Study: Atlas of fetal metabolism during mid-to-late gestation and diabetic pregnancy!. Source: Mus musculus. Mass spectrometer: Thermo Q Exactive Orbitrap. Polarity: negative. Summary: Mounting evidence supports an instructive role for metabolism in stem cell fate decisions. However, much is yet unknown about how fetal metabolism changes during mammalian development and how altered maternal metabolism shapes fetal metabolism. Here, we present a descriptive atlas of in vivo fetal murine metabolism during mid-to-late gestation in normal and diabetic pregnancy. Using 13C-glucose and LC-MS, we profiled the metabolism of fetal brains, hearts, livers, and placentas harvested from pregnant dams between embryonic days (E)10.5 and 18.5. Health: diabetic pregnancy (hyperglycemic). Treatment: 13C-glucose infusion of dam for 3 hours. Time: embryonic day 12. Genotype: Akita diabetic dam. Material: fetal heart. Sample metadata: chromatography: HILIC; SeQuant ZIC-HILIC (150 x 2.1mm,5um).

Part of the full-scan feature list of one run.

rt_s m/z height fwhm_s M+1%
368 130.0129 1.7e4 22 -
368 100.0387 1.5e4 51 -
368 342.1176 1.4e4 16 -
368 136.0485 1.4e4 38 -
368 142.0857 1.4e4 28 -
371 141.0152 1.6e5 22 -
371 327.1578 1.4e5 25 14
371 111.0183 1.4e5 25 -
371 185.0051 1.2e5 22 -
371 245.1130 8.7e4 38 -
371 199.1073 6.0e4 19 -
371 290.0672 3.9e4 22 -
371 502.2745 3.8e4 12 -
371 224.9978 3.6e4 22 -
371 294.0866 3.5e4 22 -
371 203.0911 3.2e4 29 -
371 141.0653 3.1e4 22 -
371 155.9922 2.8e4 22 -
371 227.1022 2.6e4 96 -
371 97.0254 2.3e4 19 -
371 304.1000 2.3e4 19 -
371 88.0024 2.0e4 48 -
371 139.0359 1.7e4 19 -
371 325.1424 1.6e4 25 -
371 411.1397 1.2e4 16 -
371 226.9525 1.1e4 22 -
374 181.0273 1.6e5 35 -
374 295.0827 1.3e5 29 -
374 134.9870 1.0e5 13 -
374 383.2017 9.8e4 22 16
374 225.0365 9.8e4 19 -
374 203.1022 9.2e4 26 -
374 544.3060 8.0e4 16 -
374 263.0920 7.0e4 19 -
374 542.3264 4.6e4 16 -
374 204.0863 4.5e4 26 -
374 206.1017 4.0e4 26 -
374 322.1129 2.8e4 26 -
374 161.0551 2.4e4 26 -
374 224.0549 2.3e4 29 -
374 365.1908 2.1e4 13 -
374 101.0338 2.1e4 16 -
374 222.1331 2.1e4 13 -
374 488.2621 1.9e4 16 -
374 344.1311 1.9e4 16 -
374 260.1490 1.8e4 13 -
374 263.0760 1.6e4 29 -
374 184.8928 1.6e4 16 -
374 240.1421 1.3e4 54 -
374 165.9961 1.3e4 16 -
377 262.1284 2.2e5 22 13
377 158.1170 2.1e5 26 10
377 73.0279 1.9e5 26 -
377 99.0435 1.6e5 26 -
377 160.0962 1.2e5 22 -
377 178.1069 5.9e4 26 -
377 83.0122 5.3e4 26 -
377 381.2222 5.1e4 16 -
377 356.1183 2.7e4 19 -
377 383.1121 2.7e4 19 -
377 195.0734 2.1e4 16 -
377 191.0546 1.7e4 16 -
377 144.1013 1.6e4 16 -
377 359.1749 1.6e4 13 -
377 283.0656 1.1e4 29 -
380 135.0335 1.8e5 25 -
380 146.0230 1.2e5 32 -
380 135.0505 8.8e4 16 -
380 182.9342 7.5e4 19 -
380 135.0073 7.0e4 29 -
380 135.0485 5.4e4 19 -
380 157.0099 4.9e4 16 -
380 406.1464 4.6e4 16 -
380 267.0240 3.2e4 13 -
380 182.9979 2.7e4 13 -
380 358.1250 2.5e4 32 -
380 192.0862 1.5e4 13 -
384 135.0229 2.2e5 32 -
384 134.9859 1.6e5 13 -
384 293.0478 1.5e5 16 -
384 321.1118 1.4e5 23 -
384 296.1336 1.2e5 19 -
384 135.0434 1.0e5 16 -
384 210.9998 7.7e4 26 -
384 135.0386 7.2e4 22 -
384 182.9558 6.6e4 48 -
384 318.1018 5.0e4 16 34
384 135.0160 4.8e4 32 -
384 140.9176 4.7e4 16 -
384 372.1132 4.3e4 19 -
384 307.0471 2.6e4 16 -
384 182.9793 2.3e4 29 -
384 107.0485 1.3e4 13 -
387 135.0691 1.3e5 16 -
387 303.0569 1.2e5 16 -
387 329.0976 9.0e4 20 -
387 322.0811 7.7e4 20 -
387 142.9156 4.9e4 20 -
387 346.1164 4.6e4 26 -
387 313.0219 4.6e4 13 -
387 183.0272 4.5e4 10 -
387 309.0619 3.8e4 16 -
387 299.0605 3.5e4 16 -
387 326.0875 3.5e4 16 -
387 178.0705 2.9e4 45 -
390 135.0455 2.2e5 32 -
390 205.0362 2.1e5 22 14
390 406.1269 1.8e5 22 21
390 192.9869 1.1e5 19 -
390 206.0081 9.0e4 69 -
390 80.9152 8.2e4 35 -
390 254.0320 7.5e4 16 -
390 78.9173 7.1e4 35 -
390 216.9526 6.2e4 16 -
390 207.0282 5.9e4 29 -
390 230.0706 5.7e4 10 -
390 214.9544 5.7e4 13 -
390 256.0292 4.8e4 13 -
390 96.9934 4.0e4 22 -
390 194.0938 3.9e4 13 -
390 194.9839 3.9e4 13 -
390 96.9560 3.7e4 26 -
390 456.1289 2.9e4 16 -
390 407.1606 2.8e4 13 -
390 328.1019 2.5e4 26 -
390 304.9975 1.7e4 22 -
393 94.9234 1.8e5 22 -
393 411.0807 1.7e5 22 13
393 272.0532 1.6e5 19 -
393 320.0907 1.6e5 22 -
393 135.0339 1.3e5 16 -
393 260.9790 1.0e5 19 -
393 96.9788 1.0e5 16 -
393 258.9811 1.0e5 19 -
393 282.1180 9.4e4 26 -
393 139.9828 8.6e4 29 -
393 201.0753 6.8e4 26 -
393 327.0552 6.8e4 16 -
393 335.0411 6.3e4 13 -
393 274.0502 5.7e4 22 -
393 239.0023 5.6e4 26 -
393 156.0416 5.4e4 13 -
393 303.0005 5.2e4 26 -
393 135.0358 4.7e4 32 -
393 134.8634 4.2e4 35 -
393 371.0813 4.1e4 29 -
393 170.0556 3.9e4 41 -
393 127.0244 3.9e4 19 -
393 191.0657 3.8e4 22 -
393 226.0376 3.8e4 16 -
393 211.0821 3.5e4 22 -
393 110.9741 3.3e4 22 -
393 265.0012 3.3e4 19 -
393 266.9992 3.3e4 16 -
393 334.9898 2.4e4 16 -
393 136.8612 2.2e4 26 -
397 92.9264 2.2e5 22 -
397 135.0120 1.4e5 19 -
397 196.0635 8.7e4 29 -
397 132.8662 8.3e4 35 -
397 218.9394 5.2e4 19 -
397 416.1391 4.8e4 13 -
397 152.8819 4.5e4 19 -
397 383.0447 4.4e4 13 -
397 273.1000 3.6e4 19 -
397 386.1287 3.1e4 13 -
397 361.9730 3.0e4 19 -
397 220.9363 3.0e4 19 -
397 98.9547 2.8e4 16 -
397 219.0861 2.6e4 19 -
397 650.1359 2.5e4 16 -
397 188.0661 2.3e4 16 -
397 172.8287 1.9e4 13 -
400 325.0931 1.6e5 19 22
400 252.0987 1.3e5 19 -
400 317.1073 1.3e5 19 -
400 572.0771 1.2e5 22 22
400 162.8375 1.2e5 22 -
400 160.8403 1.0e5 22 -
400 338.0608 8.4e4 19 -
400 96.9578 7.8e4 16 -
400 306.0115 6.8e4 26 -
400 472.1284 6.0e4 16 -
400 324.0963 5.8e4 19 -
400 331.1134 5.4e4 19 -
400 255.1088 5.3e4 19 -
400 322.0994 5.3e4 19 -
400 346.0694 4.9e4 19 -
400 323.1275 4.7e4 19 -
400 150.8849 4.2e4 19 -
400 236.0762 4.2e4 29 -
400 348.0857 4.1e4 16 -
400 362.0261 4.0e4 13 -
400 170.8317 3.8e4 29 -
400 289.0687 2.8e4 16 -
400 363.9697 2.8e4 16 -
400 74.9603 2.5e4 22 -
400 291.0758 2.4e4 13 -
403 160.0598 2.2e5 19 17
403 253.1021 2.0e5 19 -
